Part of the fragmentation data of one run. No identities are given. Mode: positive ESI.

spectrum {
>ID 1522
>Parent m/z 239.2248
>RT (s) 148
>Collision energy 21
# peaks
102.1276 | 1.000
133.0859 | 0.147
89.0598 | 0.094
}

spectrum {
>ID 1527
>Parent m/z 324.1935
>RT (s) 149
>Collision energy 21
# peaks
96.9218 | 1.000
283.6912 | 0.379
86.0843 | 0.378
292.1875 | 0.366
118.8490 | 0.345
}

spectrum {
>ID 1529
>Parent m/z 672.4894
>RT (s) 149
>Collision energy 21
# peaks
203.0849 | 1.000
672.4853 | 0.822
393.3883 | 0.653
361.9230 | 0.628
194.2061 | 0.602
}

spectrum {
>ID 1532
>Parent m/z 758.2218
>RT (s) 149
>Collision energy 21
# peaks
758.2210 | 1.000
299.0614 | 0.272
355.0698 | 0.152
202.0775 | 0.151
359.0294 | 0.127
415.0378 | 0.126
429.0887 | 0.124
503.1088 | 0.107
281.0508 | 0.102
221.0846 | 0.092
149.0448 | 0.084
341.0181 | 0.063
225.0429 | 0.052
239.0948 | 0.046
203.0836 | 0.031
454.2115 | 0.023
147.0161 | 0.022
96.9214 | 0.021
122.1642 | 0.020
167.0557 | 0.020
334.3608 | 0.020
91.0574 | 0.019
}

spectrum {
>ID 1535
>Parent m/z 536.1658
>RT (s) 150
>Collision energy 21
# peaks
536.1639 | 1.000
299.0626 | 0.654
503.1041 | 0.306
328.6786 | 0.279
423.0350 | 0.268
281.0514 | 0.245
76.9723 | 0.243
534.1745 | 0.231
79.0752 | 0.230
80.9483 | 0.229
197.8049 | 0.218
356.3608 | 0.208
}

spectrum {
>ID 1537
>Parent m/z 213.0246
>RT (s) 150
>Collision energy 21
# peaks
201.0249 | 1.000
202.0777 | 0.863
183.0141 | 0.263
102.9405 | 0.129
185.1329 | 0.128
191.2371 | 0.118
152.8249 | 0.116
65.9414 | 0.114
62.9083 | 0.112
}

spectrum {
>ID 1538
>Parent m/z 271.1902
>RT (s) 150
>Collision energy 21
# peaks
202.0779 | 1.000
271.1893 | 0.306
167.1068 | 0.275
203.0844 | 0.186
223.1550 | 0.165
67.0696 | 0.148
151.0656 | 0.141
}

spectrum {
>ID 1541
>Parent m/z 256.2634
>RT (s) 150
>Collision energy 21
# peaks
256.2634 | 1.000
202.0778 | 0.031
194.0091 | 0.031
203.0832 | 0.006
88.0756 | 0.006
80.9478 | 0.005
}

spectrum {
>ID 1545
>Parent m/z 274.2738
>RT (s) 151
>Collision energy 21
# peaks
274.2742 | 1.000
202.0774 | 0.912
203.0818 | 0.167
82.8958 | 0.147
228.0386 | 0.141
154.1497 | 0.135
}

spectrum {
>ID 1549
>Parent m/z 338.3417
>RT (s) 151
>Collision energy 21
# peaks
338.3418 | 1.000
202.0777 | 0.583
105.8899 | 0.100
203.0846 | 0.083
69.9282 | 0.080
301.8296 | 0.073
}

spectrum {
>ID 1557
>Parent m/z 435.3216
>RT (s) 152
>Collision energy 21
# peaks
350.4178 | 1.000
238.9196 | 0.928
142.1847 | 0.909
302.9183 | 0.885
348.4161 | 0.878
267.7058 | 0.845
164.8737 | 0.841
405.1294 | 0.834
}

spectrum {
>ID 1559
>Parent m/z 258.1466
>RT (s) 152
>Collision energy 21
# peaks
189.8927 | 1.000
80.9479 | 0.988
181.0394 | 0.952
152.9062 | 0.879
129.8389 | 0.823
}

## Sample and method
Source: Homo sapiens; human cytomegalovirus
MS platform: Thermo Orbitrap Exploris 240
This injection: strain: primary human foreskin fibroblasts (HFF); dose: 100 ug/mL; method: positive mode, reversed phase C18; treatment: HCMV infection with phosphonoacetic acid; time: 72 hours post infection; material: cultured primary fibroblast cells
Study: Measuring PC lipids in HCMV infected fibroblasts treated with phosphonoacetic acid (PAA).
